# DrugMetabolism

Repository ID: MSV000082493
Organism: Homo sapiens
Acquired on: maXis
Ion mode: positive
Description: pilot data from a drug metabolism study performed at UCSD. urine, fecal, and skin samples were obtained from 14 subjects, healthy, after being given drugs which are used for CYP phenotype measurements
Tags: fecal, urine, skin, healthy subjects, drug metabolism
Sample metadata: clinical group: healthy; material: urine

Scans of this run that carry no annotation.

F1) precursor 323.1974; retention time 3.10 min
    95.046 7
    154.154 5
    158.891 7
    171.080 6
    198.916 6
    208.963 5
    213.126 12
    216.139 5
    227.138 12
    228.145 5
    236.938 5
    236.980 5
    237.007 6
    263.086 4
    263.893 4
    276.888 5
    287.186 4
    287.216 6
    293.126 6
    317.102 4
    318.008 4
    323.193 100

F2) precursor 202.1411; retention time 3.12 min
    114.123 91
    115.048 7
    115.125 17
    149.093 7
    149.876 7
    153.123 6
    154.082 10
    156.085 6
    156.133 100
    157.140 15
    160.021 11
    160.130 64
    160.960 5
    161.131 16
    178.974 7
    184.061 10
    200.105 11
    202.141 20

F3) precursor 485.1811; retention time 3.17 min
    149.062 8
    163.082 8
    180.058 6
    212.098 7
    217.108 8
    218.014 6
    227.077 5
    234.076 5
    245.101 10
    246.107 5
    253.221 8
    287.106 9
    300.161 7
    302.124 100
    303.120 6
    316.138 7
    340.868 8
    341.964 5
    387.004 5
    451.192 7
    451.248 13
    452.194 9

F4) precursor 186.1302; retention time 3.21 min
    75.015 6
    79.009 8
    101.982 8
    102.965 8
    127.088 27
    145.101 38
    161.107 8
    161.963 8
    163.073 7
    163.110 100
    163.931 12
    172.949 8
    178.966 6
    181.010 5
    181.125 29
    181.950 14

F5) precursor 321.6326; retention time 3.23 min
    121.086 77
    149.080 35
    152.088 53
    165.093 65
    194.921 38
    213.008 32
    215.032 42
    218.888 35
    222.108 45
    228.118 43
    255.723 68
    256.057 38
    271.162 67
    275.111 40
    279.155 50
    285.140 87
    296.828 33
    299.152 45
    299.186 35
    300.169 100
    301.176 87
    302.128 42

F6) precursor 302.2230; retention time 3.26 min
    85.022 47
    89.054 11
    114.124 9
    136.116 9
    144.102 10
    166.946 10
    176.009 10
    188.935 10
    194.942 19
    202.964 10
    243.158 100
    244.158 26
    245.160 12
    246.970 9
    283.122 16
    283.179 15
    285.236 13
    300.216 9
    300.350 12

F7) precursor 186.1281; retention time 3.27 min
    75.019 11
    98.980 8
    107.036 10
    127.087 13
    144.983 12
    145.100 34
    146.097 5
    146.977 7
    163.112 100
    163.174 6
    163.943 7
    164.112 6
    170.051 7
    173.977 11
    181.015 9
    181.120 43
    183.116 8

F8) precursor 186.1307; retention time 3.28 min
    79.014 6
    101.034 5
    107.047 13
    119.044 4
    127.090 27
    128.087 5
    138.042 10
    143.996 9
    144.985 5
    145.100 25
    145.926 5
    163.008 7
    163.110 100
    163.966 8
    164.115 8
    165.061 6
    165.114 5
    181.009 4
    181.086 6
    181.123 78
    182.122 5

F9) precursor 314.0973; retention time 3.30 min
    105.030 11
    149.055 89
    150.057 6
    153.995 5
    164.921 4
    181.042 4
    194.988 4
    205.039 5
    212.097 4
    237.080 4
    238.110 4
    247.924 3
    254.141 5
    266.013 6
    271.076 4
    271.128 5
    282.028 4
    287.101 6
    302.028 4
    312.113 3
    312.216 4
    314.095 100

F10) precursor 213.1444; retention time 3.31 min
    125.128 4
    161.005 5
    166.070 4
    173.911 5
    180.006 5
    183.013 7
    187.928 6
    188.952 4
    195.137 7
    203.068 8
    213.144 100

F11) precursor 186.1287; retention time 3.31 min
    75.018 22
    76.996 7
    95.010 8
    104.058 7
    114.949 7
    121.065 7
    127.084 13
    138.987 7
    144.992 10
    145.103 29
    145.925 8
    150.060 9
    161.946 7
    163.001 6
    163.112 100
    163.943 5
    181.047 10
    181.121 25
    186.126 7

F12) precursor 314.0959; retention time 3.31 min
    85.022 5
    105.027 2
    111.039 2
    111.074 2
    136.079 3
    147.050 2
    149.056 33
    153.123 5
    154.082 3
    157.046 2
    166.009 2
    166.037 2
    190.975 2
    222.076 2
    226.892 2
    241.093 2
    255.163 2
    266.116 2
    269.106 2
    278.008 2
    281.114 4
    314.094 100

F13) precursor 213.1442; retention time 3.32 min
    105.028 5
    119.074 6
    131.924 13
    143.992 15
    149.047 9
    150.920 6
    161.007 6
    170.943 14
    190.991 6
    201.090 8
    204.926 6
    213.144 100

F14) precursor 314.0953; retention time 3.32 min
    85.023 13
    110.034 3
    149.056 65
    149.085 3
    150.059 4
    151.107 3
    152.012 3
    166.028 3
    178.120 4
    203.139 3
    244.110 3
    253.141 6
    255.098 3
    255.153 20
    256.114 3
    256.178 3
    256.998 3
    268.105 3
    281.114 4
    297.106 4
    312.219 5
    314.095 100

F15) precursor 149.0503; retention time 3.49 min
    115.982 79
    117.011 72
    127.009 72
    138.029 100

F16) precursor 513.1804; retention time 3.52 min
    163.090 18
    165.019 14
    166.083 9
    181.046 14
    187.155 9
    217.109 10
    245.100 21
    287.833 11
    299.236 37
    302.123 100
    303.130 19
    317.245 14
    330.118 45
    331.120 12
    361.412 10
    451.193 60
    452.200 27
    453.880 9
    462.556 9
    485.185 37
    486.185 15
    487.180 11

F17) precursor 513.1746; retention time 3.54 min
    163.081 5
    180.046 22
    271.246 4
    280.935 5
    298.926 4
    301.220 4
    302.125 100
    303.130 22
    318.251 6
    319.106 3
    330.117 25
    331.122 4
    334.230 4
    394.058 3
    420.157 6
    421.155 5
    439.168 3
    451.193 53
    452.187 7
    485.178 26
    487.174 7
    513.177 11

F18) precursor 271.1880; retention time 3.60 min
    140.948 7
    159.018 5
    211.961 6
    216.086 10
    242.867 5
    251.038 6
    271.186 100

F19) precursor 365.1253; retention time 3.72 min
    105.029 68
    180.045 100
    223.078 100
    231.158 87
    239.045 68
    243.104 65
    343.932 84
    349.048 52

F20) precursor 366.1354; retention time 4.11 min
    77.032 22
    151.103 17
    194.993 20
    222.071 25
    225.945 20
    237.138 23
    243.102 19
    255.042 27
    262.894 20
    263.017 20
    269.948 35
    280.971 28
    289.888 17
    366.140 100

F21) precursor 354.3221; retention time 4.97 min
    75.016 6
    99.056 9
    111.111 12
    117.064 9
    119.044 9
    131.087 12
    139.076 10
    143.089 6
    150.095 7
    161.092 7
    163.115 6
    219.156 6
    245.223 6
    295.284 9
    313.301 19
    314.294 13
    331.303 100
    332.211 6
    332.312 19
    352.216 6
    354.322 52

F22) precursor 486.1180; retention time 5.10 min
    227.952 54
    233.137 41
    275.142 98
    317.200 80
    341.168 100
    365.041 73
    369.281 61
    385.818 51
    427.101 56
    427.201 39
    442.016 56
    444.146 49

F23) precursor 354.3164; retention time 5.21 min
    76.995 10
    107.048 5
    111.055 8
    117.073 14
    125.127 9
    131.089 10
    167.105 8
    235.237 6
    246.234 6
    291.843 12
    310.300 6
    313.240 7
    313.286 36
    314.275 6
    315.309 11
    329.287 12
    331.303 100
    332.246 6
    332.308 44
    333.302 11
    352.262 6
    354.314 51

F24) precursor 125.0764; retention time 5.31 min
    116.969 100

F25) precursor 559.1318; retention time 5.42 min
    223.062 6
    225.064 2
    230.007 1
    281.126 2
    285.005 2
    287.002 1
    299.041 1
    299.089 3
    299.361 1
    301.068 2
    302.055 1
    355.069 2
    356.074 3
    357.064 3
    358.074 1
    359.078 1
    372.100 3
    373.096 3
    374.099 3
    399.204 1
    447.115 1
    559.131 100

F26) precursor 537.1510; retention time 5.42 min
    207.030 5
    223.061 46
    225.047 5
    226.070 4
    233.978 6
    281.048 17
    285.009 39
    288.007 4
    297.080 18
    299.065 33
    300.059 16
    347.105 8
    355.068 100
    356.071 38
    357.070 16
    371.101 82
    372.096 21
    372.161 6
    373.096 13
    374.101 16
    429.096 10
    476.294 4

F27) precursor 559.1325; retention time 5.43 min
    177.086 2
    207.031 3
    223.058 6
    224.063 3
    225.067 2
    226.041 2
    227.048 3
    299.071 2
    301.062 2
    337.101 2
    356.016 2
    357.065 7
    358.062 3
    371.100 3
    372.128 2
    373.100 7
    375.087 3
    375.115 2
    401.148 2
    508.497 3
    554.215 2
    559.131 100

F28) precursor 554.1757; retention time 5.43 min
    223.061 73
    224.064 12
    225.054 21
    240.951 10
    281.051 11
    285.006 32
    297.076 21
    298.087 10
    299.057 18
    300.065 15
    328.806 11
    338.117 12
    355.069 96
    356.068 39
    357.060 13
    371.101 100
    372.111 27
    373.097 29
    495.832 10
    550.630 24
    551.630 67
    552.629 12

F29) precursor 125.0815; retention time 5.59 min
    101.942 76
    102.952 59
    116.983 100

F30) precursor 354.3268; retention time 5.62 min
    75.017 5
    77.004 10
    77.998 6
    86.016 6
    95.010 5
    113.072 5
    117.070 8
    121.063 5
    131.083 9
    147.074 11
    181.122 5
    206.152 5
    248.990 6
    285.252 7
    287.868 5
    295.137 7
    295.271 6
    313.291 38
    314.280 7
    331.303 100
    332.300 33
    349.316 5

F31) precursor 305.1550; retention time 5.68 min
    216.883 7
    231.859 5
    233.898 6
    237.908 4
    245.888 10
    250.886 7
    252.895 7
    272.912 6
    280.896 12
    300.907 6
    305.157 100

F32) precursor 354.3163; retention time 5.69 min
    76.999 14
    89.035 9
    113.073 11
    115.958 10
    121.064 9
    127.083 10
    131.083 15
    145.099 10
    147.078 8
    151.074 10
    157.985 15
    207.061 9
    295.004 10
    313.292 39
    314.301 15
    329.293 8
    331.304 100
    332.314 11
    333.307 8
    337.034 8
    350.312 15
    354.316 64

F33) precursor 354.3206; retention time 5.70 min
    76.996 11
    83.078 9
    113.074 11
    117.071 8
    131.083 27
    145.100 8
    161.090 6
    215.084 7
    218.868 8
    246.237 7
    261.099 7
    294.947 7
    295.278 6
    313.292 42
    313.891 6
    314.301 11
    326.919 6
    331.300 96
    332.302 23
    333.816 11
    349.319 15
    354.321 100

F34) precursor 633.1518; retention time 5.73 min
    167.056 2
    223.061 5
    224.062 3
    225.058 3
    266.998 1
    287.002 2
    297.071 2
    299.083 2
    337.105 2
    355.066 4
    356.069 4
    357.061 5
    358.066 3
    359.064 3
    371.102 8
    372.103 7
    373.099 21
    374.099 4
    375.101 2
    446.119 1
    447.125 3
    633.150 100

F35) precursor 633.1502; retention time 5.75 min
    123.085 2
    223.064 3
    224.062 3
    225.055 3
    226.040 2
    226.060 2
    282.048 3
    285.010 3
    299.077 5
    301.059 5
    355.069 6
    357.062 9
    360.035 2
    371.099 8
    372.099 10
    373.099 14
    374.095 4
    375.099 4
    431.095 3
    446.131 3
    447.122 4
    633.149 100

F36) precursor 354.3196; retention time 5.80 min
    75.019 9
    81.062 5
    89.033 7
    97.101 5
    99.050 6
    101.034 5
    107.067 4
    113.074 8
    129.068 9
    131.082 6
    295.283 12
    313.293 24
    314.292 7
    315.306 7
    331.304 100
    332.308 37
    333.305 5
    340.299 5
    349.316 11
    352.153 6
    352.275 6
    354.319 46

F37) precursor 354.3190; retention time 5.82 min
    76.998 18
    89.040 7
    111.112 5
    127.088 5
    129.089 5
    130.069 5
    131.090 5
    135.078 5
    138.062 6
    198.067 5
    267.255 5
    286.256 5
    294.278 5
    295.285 6
    296.277 5
    313.288 40
    331.254 5
    331.303 100
    332.242 5
    332.306 40
    350.298 5
    354.319 69

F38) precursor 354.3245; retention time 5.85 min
    77.000 20
    91.046 8
    96.984 6
    117.073 12
    121.060 7
    125.073 12
    127.087 20
    129.074 7
    147.086 9
    163.113 7
    229.134 8
    240.109 8
    296.143 6
    297.274 6
    311.280 7
    313.290 41
    331.301 100
    332.304 49
    333.252 10
    333.845 8
    351.840 6
    352.162 7

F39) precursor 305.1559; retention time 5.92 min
    80.939 2
    192.894 3
    193.009 3
    211.892 4
    219.989 3
    222.861 3
    239.873 3
    254.898 3
    257.043 3
    264.826 4
    264.899 3
    280.876 5
    280.902 10
    281.899 7
    282.897 23
    298.913 3
    303.154 5
    303.301 4
    305.156 100

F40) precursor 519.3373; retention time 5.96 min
    173.079 5
    190.899 5
    235.048 5
    239.103 7
    278.165 5
    291.110 22
    337.108 9
    347.094 5
    347.174 100
    348.183 9
    350.386 5
    365.190 6
    403.241 65
    404.214 5
    404.251 19
    421.241 6
    426.161 6
    459.303 100
    459.782 5
    460.308 14
    481.280 13
    517.275 8

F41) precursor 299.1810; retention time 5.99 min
    95.079 10
    128.938 7
    154.031 6
    233.150 6
    239.138 6
    253.206 5
    255.154 8
    256.254 5
    257.123 8
    281.063 5
    283.177 11
    293.987 7
    297.153 6
    299.180 100

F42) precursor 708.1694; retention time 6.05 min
    184.067 4
    197.110 4
    207.027 3
    225.042 6
    228.044 3
    240.831 4
    298.087 4
    300.057 6
    302.054 4
    304.945 4
    355.061 4
    363.026 4
    365.133 4
    366.132 5
    371.098 4
    373.102 5
    374.100 11
    431.091 5
    432.083 6
    448.118 6
    663.465 6
    708.167 100

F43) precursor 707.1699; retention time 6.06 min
    223.061 4
    287.010 5
    297.077 4
    298.080 4
    300.056 4
    355.069 12
    356.070 10
    357.061 6
    357.086 4
    358.071 6
    360.035 4
    361.026 4
    365.131 5
    371.101 14
    372.107 8
    373.099 17
    429.096 3
    431.085 3
    445.137 4
    447.124 10
    448.115 4
    707.168 100

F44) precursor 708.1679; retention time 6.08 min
    75.039 16
    184.071 10
    280.934 10
    281.055 11
    286.013 11
    288.010 10
    297.084 10
    301.070 10
    304.064 13
    359.067 12
    361.020 15
    363.004 10
    365.130 28
    375.094 20
    379.077 10
    409.153 11
    429.313 11
    498.924 14
    523.850 16
    705.185 12
    706.219 11
    708.163 100

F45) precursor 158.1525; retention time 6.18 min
    102.084 4
    115.960 16
    117.949 7
    119.956 5
    133.972 11
    135.965 9
    139.002 8
    148.953 4
    158.151 100

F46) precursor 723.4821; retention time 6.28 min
    193.152 5
    337.101 6
    347.164 5
    361.298 5
    385.156 5
    440.193 5
    444.961 5
    462.516 6
    495.270 11
    496.266 5
    497.276 5
    523.943 5
    537.278 6
    551.333 17
    552.333 8
    607.389 23
    608.403 12
    663.453 100
    664.457 42
    683.382 5
    685.396 6
    685.443 8

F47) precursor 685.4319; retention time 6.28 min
    197.056 8
    205.045 10
    337.102 4
    338.110 5
    351.245 13
    365.135 9
    368.133 5
    399.768 6
    429.322 5
    518.021 6
    554.631 4
    647.115 4
    665.484 6
    677.303 6
    683.501 6
    685.441 100

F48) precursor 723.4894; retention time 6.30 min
    245.862 3
    251.052 3
    327.076 5
    361.278 4
    439.205 9
    495.264 31
    496.265 6
    551.325 33
    551.383 5
    552.332 12
    559.670 3
    579.528 3
    607.393 46
    608.389 23
    609.414 8
    663.452 100
    664.458 50
    665.471 10
    666.465 3
    685.431 26
    686.439 10
    687.436 5

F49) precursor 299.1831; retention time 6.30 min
    88.107 11
    110.061 8
    154.995 7
    180.181 6
    208.817 5
    215.888 9
    235.893 7
    256.252 8
    271.012 8
    272.049 5
    283.174 14
    299.183 100

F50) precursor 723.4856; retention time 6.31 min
    327.018 2
    383.134 3
    439.208 7
    440.209 2
    495.264 15
    496.274 4
    497.290 2
    551.335 23
    552.336 7
    607.394 34
    607.478 2
    608.394 13
    609.369 2
    663.453 100
    664.456 42
    665.460 15
    666.459 2
    685.436 23
    686.435 8
    687.455 2

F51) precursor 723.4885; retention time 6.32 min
    327.080 2
    383.140 5
    439.199 5
    440.208 4
    495.269 15
    496.269 3
    551.330 20
    552.333 6
    553.338 3
    607.393 30
    608.397 10
    609.395 5
    663.455 100
    664.460 38
    665.459 9
    685.438 18
    686.440 7

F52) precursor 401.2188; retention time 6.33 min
    163.072 20
    191.150 7
    199.078 7
    200.011 6
    262.060 7
    291.012 6
    299.155 8
    300.106 6
    325.150 7
    337.983 13
    341.362 8
    347.990 6
    352.680 100
    353.680 20
    354.190 15
    368.003 7
    377.996 13
    379.009 13
    381.204 7
    387.006 9
    399.254 6
    399.308 19

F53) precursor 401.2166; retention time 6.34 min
    113.058 9
    163.080 17
    194.058 8
    245.104 7
    278.088 8
    287.989 18
    299.165 10
    318.971 10
    334.812 7
    352.681 100
    353.178 48
    353.678 61
    354.174 16
    354.683 9
    359.012 9
    367.994 20
    377.999 21
    381.202 8
    387.009 11
    391.205 10
    399.258 10
    399.312 30

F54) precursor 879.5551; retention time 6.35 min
    142.082 3
    183.062 2
    185.128 5
    200.044 3
    213.118 3
    213.139 3
    217.104 100
    218.105 13
    231.099 2
    241.111 2
    337.108 3
    376.703 2
    383.135 3
    493.880 3
    526.032 3
    663.456 2
    664.479 3
    666.280 2
    668.885 11
    674.977 2
    858.873 3
    875.635 2

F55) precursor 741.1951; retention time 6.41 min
    149.040 7
    167.054 9
    225.038 10
    239.092 24
    240.093 8
    281.054 18
    295.104 8
    299.060 100
    300.061 21
    301.058 13
    355.072 27
    356.070 15
    359.027 38
    360.035 11
    415.035 16
    417.032 9
    429.087 51
    430.088 19
    431.087 13
    503.111 61
    504.108 25
    505.109 15

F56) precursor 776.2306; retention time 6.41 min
    167.053 14
    223.061 30
    225.048 10
    285.011 13
    297.080 27
    299.062 47
    300.063 10
    355.069 48
    356.074 12
    357.072 10
    359.027 29
    371.101 100
    372.102 28
    373.100 22
    429.087 23
    430.089 8
    445.118 28
    446.119 22
    447.113 10
    503.109 14
    504.107 13
    776.232 11

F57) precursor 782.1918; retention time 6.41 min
    124.081 13
    223.060 15
    263.136 13
    285.013 12
    301.062 14
    302.057 12
    341.008 12
    355.069 28
    356.072 41
    357.070 38
    358.067 20
    371.104 19
    372.103 36
    373.103 35
    374.095 23
    445.125 13
    446.125 12
    447.118 24
    504.107 11
    505.133 11
    663.472 30
    782.189 100

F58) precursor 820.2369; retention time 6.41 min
    167.052 16
    223.065 20
    239.097 20
    281.052 22
    285.009 36
    297.082 16
    299.063 46
    355.067 50
    356.069 20
    357.067 23
    359.024 36
    360.031 14
    371.103 100
    372.106 32
    429.092 21
    430.088 26
    445.118 33
    446.124 19
    503.111 44
    504.115 26
    505.105 26
    519.134 21

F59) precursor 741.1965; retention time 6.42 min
    149.039 10
    150.040 8
    239.092 21
    281.050 18
    285.008 8
    286.009 7
    299.062 100
    300.064 29
    301.061 9
    341.017 13
    355.068 22
    356.068 11
    359.026 28
    360.032 9
    415.034 21
    416.033 13
    429.089 37
    430.084 9
    431.083 17
    503.109 39
    504.111 24
    505.108 19

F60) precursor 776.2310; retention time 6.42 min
    223.058 21
    267.000 11
    281.050 15
    285.003 10
    297.080 37
    299.059 34
    300.062 19
    355.071 100
    356.071 32
    357.069 32
    359.033 34
    371.101 94
    372.099 36
    373.090 33
    429.083 21
    445.124 39
    446.117 28
    447.114 15
    503.101 16
    504.112 15
    519.142 10
    742.197 13
